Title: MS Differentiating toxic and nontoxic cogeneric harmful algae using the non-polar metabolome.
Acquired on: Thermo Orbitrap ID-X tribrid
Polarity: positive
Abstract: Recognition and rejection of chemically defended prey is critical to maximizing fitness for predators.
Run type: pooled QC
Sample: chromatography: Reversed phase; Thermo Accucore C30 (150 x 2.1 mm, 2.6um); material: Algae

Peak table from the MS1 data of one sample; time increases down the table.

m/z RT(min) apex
1691.469 6.93 5.8e5
834.718 6.94 2.0e6
915.648 6.94 1.5e6
744.593 6.94 1.4e6
1192.881 6.94 1.4e6
1178.917 6.94 1.3e6
860.734 6.94 1.1e6
954.755 6.95 3.0e6
889.632 6.95 1.8e6
980.770 6.95 1.7e6
970.786 6.95 1.4e6
969.774 6.95 1.4e6
994.786 6.95 1.2e6
986.771 6.95 8.7e5
768.671 6.95 7.9e5
1293.386 6.95 7.0e5
900.729 6.96 4.9e6
1044.802 6.96 3.1e6
872.677 6.96 1.9e6
898.692 6.96 1.7e6
794.687 6.96 9.1e5
1052.828 6.96 8.1e5
810.719 6.96 6.9e5
972.707 6.96 5.8e5
1030.786 6.97 4.0e6
965.663 6.97 2.8e6
982.750 6.97 2.7e6
1020.802 6.97 2.6e6
941.663 6.97 2.5e6
964.739 6.97 2.1e6
989.742 6.97 1.8e6
946.771 6.97 1.7e6
1008.792 6.97 1.0e6
780.629 6.97 9.9e5
1313.048 6.97 8.6e5
1008.765 6.97 8.4e5
1725.425 6.97 5.7e5
948.708 6.98 4.0e6
862.692 6.98 3.6e6
626.608 6.98 3.2e6
1082.328 6.98 1.8e6
952.760 6.98 1.5e6
931.700 6.98 1.2e6
1095.324 6.98 1.2e6
1016.849 6.98 1.0e6
900.699 6.98 6.8e5
747.608 6.98 6.6e5
970.807 6.98 6.4e5
958.750 6.99 4.9e6
839.616 6.99 4.4e6
822.661 6.99 2.0e6
1218.948 6.99 1.8e6
917.579 6.99 1.3e6
1426.371 7.00 2.8e6
810.661 7.00 1.3e6
878.745 7.00 9.8e5
852.729 7.00 7.4e5
889.689 7.00 6.8e5
832.703 7.01 3.2e6
902.781 7.01 1.3e6
953.764 7.01 1.2e6
1573.967 7.01 1.0e6
837.658 7.01 9.0e5
1808.555 7.01 9.0e5
915.705 7.01 7.6e5
963.705 7.01 6.1e5
796.682 7.02 4.8e6
910.750 7.02 4.0e6
884.734 7.02 3.7e6
712.588 7.02 2.2e6
1068.820 7.02 1.9e6
808.703 7.02 1.9e6
1809.556 7.02 1.7e6
892.703 7.02 1.2e6
878.781 7.02 1.0e6
846.661 7.02 9.7e5
992.791 7.02 9.4e5
929.615 7.02 9.1e5
929.764 7.02 7.8e5
695.561 7.02 7.4e5
734.630 7.02 6.3e5
928.797 7.02 5.9e5
916.797 7.02 5.7e5
1768.485 7.02 5.7e5
904.760 7.02 1.3e6
928.739 7.02 8.2e5
1077.757 7.02 5.8e5
1006.786 7.03 4.1e6
924.708 7.03 3.7e6
940.739 7.03 1.6e6
917.663 7.03 1.3e6
942.755 7.03 1.1e6
902.745 7.03 9.2e5
1200.959 7.03 6.0e5
982.786 7.04 3.0e6
858.719 7.04 3.0e6
996.801 7.04 2.1e6
980.791 7.04 1.8e6
1158.818 7.04 1.3e6
918.718 7.04 1.0e6
919.722 7.04 9.8e5
1368.403 7.04 9.2e5
959.731 7.04 8.0e5
978.776 7.04 7.3e5
1366.404 7.04 6.8e5
929.800 7.04 6.2e5
1882.400 7.04 5.6e5
1046.817 7.05 4.4e6
610.613 7.05 3.9e6
1070.817 7.05 3.9e6
990.754 7.05 3.2e6
967.679 7.05 2.9e6
991.678 7.05 2.8e6
1014.755 7.05 2.0e6
898.692 7.05 1.8e6
1606.153 7.05 1.4e6
697.718 7.05 1.1e6
979.816 7.05 9.6e5
952.797 7.05 9.0e5
876.729 7.05 8.7e5
978.812 7.05 7.3e5
865.690 7.05 6.8e5
966.812 7.05 6.8e5
711.734 7.05 6.6e5
992.827 7.05 5.9e5
1800.480 7.05 5.9e5
1932.416 7.05 5.8e5
934.750 7.06 3.3e6
882.697 7.06 1.3e6
988.796 7.06 6.3e5
1398.937 7.06 6.0e5
1908.414 7.06 5.9e5
906.755 7.07 2.8e6
784.645 7.07 1.7e6
742.635 7.07 1.6e6
1124.834 7.07 1.3e6
921.774 7.07 1.3e6
1030.805 7.07 7.5e5
1056.820 7.08 2.0e6
866.635 7.08 1.1e6
841.632 7.08 1.1e6
864.707 7.08 1.0e6
1882.574 7.08 8.6e5
960.766 7.08 6.7e5
810.719 7.08 6.4e5
1250.881 7.08 6.0e5
804.672 7.09 3.9e6
1082.836 7.09 3.1e6
1050.785 7.09 1.7e6
716.619 7.09 1.2e6
939.784 7.09 1.0e6
986.772 7.09 7.3e5
1840.507 7.09 6.1e5
1506.122 7.10 3.4e6
1500.389 7.10 2.5e6
1200.938 7.10 1.5e6
917.742 7.10 1.3e6
932.792 7.10 7.3e5
863.674 7.10 6.5e5
1155.327 7.11 3.7e6
959.788 7.11 2.4e6
973.804 7.11 2.1e6
893.663 7.11 1.9e6
760.645 7.11 1.4e6
990.797 7.11 1.1e6
1170.343 7.11 1.0e6
1156.347 7.11 9.8e5
1169.342 7.11 7.4e5
696.614 7.11 7.2e5
1080.823 7.11 6.1e5
964.797 7.11 5.7e5
943.678 7.12 4.4e6
966.755 7.12 3.6e6
878.745 7.12 2.3e6
642.603 7.12 1.7e6
1082.817 7.12 8.3e5
1096.833 7.12 6.0e5
909.716 7.12 5.6e5
904.760 7.13 3.1e6
950.723 7.13 1.4e6
885.716 7.13 8.7e5
1860.412 7.13 8.2e5
647.559 7.13 6.4e5
854.745 7.13 4.6e6
1072.833 7.13 3.0e6
993.694 7.13 2.2e6
1016.770 7.13 2.1e6
859.700 7.13 1.1e6
1441.423 7.13 6.9e5
1000.739 7.13 5.6e5
948.786 7.14 2.6e6
1958.592 7.14 2.0e6
1096.852 7.14 2.0e6
887.753 7.14 1.9e6
920.770 7.14 1.8e6
1018.865 7.14 1.2e6
1341.079 7.14 1.1e6
835.722 7.14 1.0e6
839.686 7.14 9.7e5
1032.880 7.14 9.3e5
1807.382 7.14 7.8e5
1022.802 7.14 7.6e5
901.710 7.14 6.5e5
950.838 7.14 6.4e5
1519.168 7.14 5.8e5
173.449 7.15 1.4e6
834.719 7.15 1.2e6
684.614 7.15 1.1e6
1781.366 7.15 8.1e5
1857.398 7.15 8.0e5
1956.592 7.15 8.0e5
798.661 7.16 2.3e6
1703.319 7.16 1.8e6
824.677 7.16 1.4e6
928.739 7.16 9.8e5
1070.836 7.16 9.4e5
595.472 7.16 7.2e5
933.716 7.16 6.8e5
748.645 7.16 6.5e5
1081.826 7.16 6.1e5
874.692 7.17 4.7e6
848.677 7.17 2.5e6
945.610 7.17 2.0e6
942.755 7.17 2.0e6
980.791 7.17 2.0e6
962.781 7.17 1.5e6
982.750 7.17 1.4e6
888.764 7.17 1.4e6
942.776 7.17 1.0e6
1760.305 7.17 1.0e6
1006.843 7.17 8.8e5
1299.032 7.17 7.3e5
902.724 7.17 7.0e5
843.542 7.17 6.2e5
928.760 7.18 4.2e6
862.750 7.18 2.0e6
718.635 7.18 1.7e6
1734.290 7.18 1.5e6
911.753 7.18 1.2e6
865.702 7.18 1.2e6
746.609 7.18 1.0e6
1024.854 7.18 6.9e5
569.456 7.18 5.8e5
1574.408 7.19 3.0e6
1419.137 7.19 1.1e6
1456.107 7.19 8.3e5
861.589 7.19 6.8e5
838.749 7.20 1.6e6
864.765 7.20 1.2e6
865.690 7.20 7.5e5
1230.346 7.21 4.2e6
916.730 7.21 3.6e6
1034.817 7.21 3.6e6
1048.833 7.21 3.3e6
969.694 7.21 2.4e6
992.770 7.21 1.7e6
888.765 7.21 1.5e6
959.731 7.21 1.3e6
1231.367 7.21 1.3e6
1243.362 7.21 1.1e6
985.805 7.21 1.0e6
1230.366 7.21 9.8e5
1273.413 7.21 7.6e5
1884.417 7.21 7.2e5
1098.849 7.22 4.3e6
1019.710 7.22 4.1e6
1229.346 7.22 3.4e6
1042.786 7.22 2.1e6
926.723 7.22 1.5e6
1445.153 7.22 1.2e6
1960.533 7.23 4.1e6
860.734 7.23 3.1e6
922.771 7.23 2.4e6
992.849 7.23 1.6e6
906.776 7.23 7.0e5
775.665 7.23 5.8e5
912.765 7.24 2.4e6
721.578 7.24 1.5e6
1006.865 7.24 1.0e6
1501.968 7.24 8.1e5
825.680 7.24 7.4e5
773.689 7.24 6.7e5
843.648 7.25 2.6e6
744.654 7.25 1.4e6
1885.427 7.25 8.8e5
894.755 7.25 7.8e5
1733.366 7.25 2.1e6
964.796 7.25 9.9e5
1587.297 7.25 9.9e5
908.734 7.25 9.3e5
1707.351 7.25 8.3e5
1764.336 7.25 7.1e5
867.647 7.26 3.8e6
850.692 7.26 3.1e6
900.708 7.26 2.0e6
1759.382 7.26 1.9e6
946.843 7.26 1.2e6
920.828 7.26 9.9e5
890.781 7.26 8.4e5
772.685 7.26 7.6e5
1738.321 7.26 6.5e5
722.581 7.26 6.1e5
338.342 7.26 6.0e5
966.811 7.26 6.0e5
836.734 7.27 4.9e6
938.781 7.27 4.8e6
886.750 7.27 4.2e6
906.812 7.27 2.2e6
932.828 7.27 1.8e6
956.828 7.27 1.2e6
943.736 7.27 7.9e5
1376.952 7.27 7.8e5
1649.428 7.28 2.4e6
774.661 7.28 1.1e6
970.844 7.28 6.8e5
762.661 7.29 4.0e6
1018.786 7.29 2.4e6
856.739 7.29 2.0e6
870.755 7.29 1.7e6
1648.427 7.29 1.5e6
791.616 7.29 1.1e6
930.812 7.29 1.0e6
832.739 7.29 8.1e5
1861.428 7.29 6.5e5
369.352 7.29 6.0e5
698.630 7.29 5.9e5
1074.848 7.30 4.7e6
995.710 7.30 3.6e6
1024.833 7.30 2.6e6
945.694 7.30 2.5e6
1096.852 7.30 1.9e6
968.770 7.30 1.6e6
969.774 7.30 1.6e6
1046.817 7.30 7.2e5
1913.457 7.30 6.3e5
817.632 7.30 6.3e5
1110.848 7.31 1.8e6
967.757 7.31 1.1e6
882.755 7.31 9.9e5
1068.801 7.31 9.5e5
824.713 7.32 4.8e6
838.728 7.32 3.0e6
1124.864 7.32 1.6e6
1045.726 7.32 1.6e6
754.635 7.32 1.5e6
492.405 7.32 1.4e6
737.608 7.32 1.1e6
952.739 7.32 9.4e5
1006.843 7.32 9.4e5
962.781 7.32 8.1e5
896.770 7.32 7.8e5
784.703 7.32 5.7e5
764.677 7.32 5.6e5
1402.968 7.33 2.5e6
1347.432 7.33 8.9e5
720.650 7.33 7.6e5
1317.380 7.33 7.5e5
1346.432 7.33 6.0e5
784.718 7.34 8.6e5
871.823 7.34 5.7e5
1303.364 7.35 3.0e6
838.750 7.35 1.5e6
1811.413 7.35 1.4e6
1327.063 7.35 1.2e6
1761.396 7.35 9.6e5
1767.355 7.35 9.2e5
1785.397 7.35 8.2e5
1304.385 7.35 7.6e5
1018.828 7.35 7.3e5
948.801 7.36 4.1e6
970.786 7.36 9.5e5
893.743 7.36 8.6e5
945.610 7.36 5.7e5
942.755 7.36 4.1e6
869.663 7.36 2.6e6
876.708 7.36 2.4e6
1421.153 7.36 1.1e6
1510.153 7.36 7.7e5
724.645 7.36 6.2e5
1816.368 7.36 5.6e5
1447.169 7.37 3.3e6
913.747 7.37 1.4e6
800.677 7.37 1.2e6
479.392 7.37 1.1e6
1722.445 7.37 8.0e5
887.732 7.37 7.6e5
906.776 7.37 7.6e5
872.771 7.38 3.4e6
882.776 7.38 2.9e6
1473.184 7.38 1.3e6
815.696 7.39 2.8e6
793.632 7.39 2.7e6
846.718 7.39 6.8e5
1042.786 7.40 4.9e6
993.774 7.40 3.9e6
845.663 7.40 2.9e6
971.710 7.40 9.6e5
868.739 7.41 2.3e6
978.755 7.41 2.2e6
888.766 7.41 1.0e6
